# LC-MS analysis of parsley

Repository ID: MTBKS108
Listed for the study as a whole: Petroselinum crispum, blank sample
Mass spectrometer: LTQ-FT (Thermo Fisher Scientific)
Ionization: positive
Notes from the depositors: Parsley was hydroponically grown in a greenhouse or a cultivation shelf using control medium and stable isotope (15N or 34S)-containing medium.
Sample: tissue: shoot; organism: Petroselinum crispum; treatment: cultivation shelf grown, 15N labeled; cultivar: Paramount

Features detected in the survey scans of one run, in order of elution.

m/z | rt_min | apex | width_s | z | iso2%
271.060 | 5.14 | 6.1e4 | 44 | - | -
643.585 | 5.39 | 2.1e4 | 40 | 1 | -
199.988 | 5.70 | 3.0e4 | 187 | - | -
227.982 | 6.30 | 2.2e4 | 243 | - | -
324.206 | 7.62 | 4.4e4 | 262 | 1 | -
400.938 | 9.67 | 9.5e4 | 36 | - | -
538.935 | 9.74 | 1.7e5 | 41 | - | -
638.877 | 9.74 | 1.6e5 | 40 | - | -
539.934 | 9.74 | 1.4e5 | 41 | - | -
169.046 | 9.74 | 1.3e5 | 45 | - | -
395.956 | 9.74 | 1.2e5 | 37 | - | -
309.974 | 9.74 | 9.3e4 | 49 | - | -
220.980 | 9.74 | 8.8e4 | 32 | - | -
959.680 | 9.81 | 1.6e5 | 49 | - | -
327.985 | 9.81 | 1.4e5 | 45 | - | -
555.906 | 9.81 | 8.8e4 | 28 | - | -
518.465 | 9.86 | 1.7e5 | 41 | - | -
748.646 | 9.86 | 1.7e5 | 45 | - | -
560.315 | 9.86 | 1.6e5 | 34 | - | -
967.424 | 9.86 | 1.6e5 | 32 | - | -
394.974 | 9.86 | 1.4e5 | 45 | - | -
612.645 | 9.86 | 1.2e5 | 19 | - | -
441.929 | 9.86 | 1.0e5 | 45 | - | -
540.936 | 9.86 | 9.7e4 | 37 | - | -
164.067 | 9.86 | 9.5e4 | 45 | - | -
218.984 | 9.92 | 1.8e5 | 41 | - | -
677.020 | 9.92 | 1.8e5 | 40 | - | -
537.935 | 9.92 | 1.7e5 | 41 | - | -
789.869 | 9.92 | 1.6e5 | 27 | - | -
614.743 | 9.92 | 1.6e5 | 45 | - | -
467.928 | 9.92 | 1.4e5 | 27 | - | -
562.073 | 9.92 | 1.3e5 | 41 | - | -
234.961 | 9.92 | 1.1e5 | 45 | - | -
213.018 | 9.92 | 1.1e5 | 34 | - | -
847.073 | 9.92 | 1.1e5 | 45 | - | -
520.716 | 9.92 | 1.0e5 | 26 | - | -
553.909 | 9.92 | 1.0e5 | 23 | - | -
371.957 | 9.92 | 9.1e4 | 27 | - | -
502.456 | 9.92 | 8.8e4 | 30 | - | -
146.030 | 9.92 | 7.9e4 | 36 | - | -
174.025 | 9.92 | 7.9e4 | 40 | - | -
639.883 | 9.98 | 1.8e5 | 28 | - | -
208.039 | 9.98 | 1.7e5 | 31 | - | -
675.745 | 9.98 | 1.5e5 | 19 | - | -
426.953 | 9.98 | 1.4e5 | 45 | - | -
560.323 | 9.98 | 1.2e5 | 49 | - | -
839.170 | 9.98 | 1.2e5 | 19 | - | -
440.933 | 9.98 | 1.1e5 | 40 | - | -
427.948 | 9.98 | 8.4e4 | 23 | - | -
560.753 | 9.98 | 6.7e4 | 36 | - | -
282.990 | 10.06 | 1.5e5 | 36 | - | -
194.059 | 10.06 | 7.8e4 | 40 | - | -
167.012 | 10.06 | 6.5e4 | 23 | - | -
324.206 | 10.51 | 3.8e4 | 33 | - | -
382.763 | 10.95 | 1.9e5 | 14 | - | -
886.528 | 10.95 | 1.9e5 | 14 | - | -
616.675 | 10.95 | 1.5e5 | 14 | - | -
532.714 | 10.95 | 1.3e5 | 14 | - | -
600.700 | 10.95 | 1.1e5 | 14 | - | -
852.587 | 10.95 | 7.4e4 | 14 | - | -
516.740 | 10.95 | 7.1e4 | 21 | - | -
950.549 | 11.02 | 8.1e4 | 26 | - | -
703.666 | 11.02 | 7.7e4 | 34 | - | -
494.810 | 11.02 | 5.7e4 | 25 | - | -
948.563 | 11.06 | 2.0e5 | 48 | - | -
764.666 | 11.06 | 1.8e5 | 30 | - | -
1046.488 | 11.06 | 1.7e5 | 29 | - | -
797.612 | 11.06 | 1.1e5 | 21 | - | -
756.612 | 11.06 | 9.4e4 | 41 | - | -
752.630 | 11.06 | 9.4e4 | 29 | - | -
1116.474 | 11.06 | 7.5e4 | 30 | - | -
360.832 | 11.06 | 6.0e4 | 14 | - | -
946.562 | 11.11 | 2.0e5 | 34 | - | -
966.523 | 11.11 | 1.5e5 | 33 | - | -
932.584 | 11.11 | 1.5e5 | 30 | - | -
837.591 | 11.11 | 1.3e5 | 29 | - | -
614.735 | 11.11 | 1.3e5 | 33 | - | -
1032.518 | 11.11 | 1.1e5 | 54 | - | -
274.873 | 11.17 | 1.8e5 | 57 | - | -
358.834 | 11.17 | 1.8e5 | 42 | - | -
542.827 | 11.17 | 1.4e5 | 18 | - | -
528.756 | 11.17 | 1.4e5 | 35 | - | -
626.789 | 11.17 | 1.2e5 | 14 | - | -
562.073 | 11.17 | 9.1e4 | 13 | - | -
661.687 | 11.17 | 8.9e4 | 54 | - | -
1216.414 | 11.17 | 5.4e4 | 25 | - | -
190.912 | 11.17 | 4.6e4 | 21 | - | -
828.606 | 11.24 | 5.7e4 | 46 | - | -
1054.456 | 11.30 | 2.0e5 | 36 | - | -
562.952 | 11.30 | 1.9e5 | 60 | - | -
789.838 | 11.37 | 1.0e5 | 36 | - | -
671.663 | 11.37 | 6.8e4 | 45 | - | -
964.825 | 11.44 | 2.0e5 | 53 | - | -
748.640 | 11.44 | 1.5e5 | 40 | - | -
956.510 | 11.44 | 9.7e4 | 18 | - | -
613.687 | 11.44 | 8.3e4 | 31 | - | -
612.717 | 11.48 | 2.0e5 | 39 | - | -
786.573 | 11.48 | 1.8e5 | 12 | - | -
342.860 | 11.48 | 1.7e5 | 24 | - | -
448.741 | 11.48 | 1.6e5 | 12 | - | -
